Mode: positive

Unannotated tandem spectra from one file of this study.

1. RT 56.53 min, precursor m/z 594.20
580.2000	999
594.2000	405
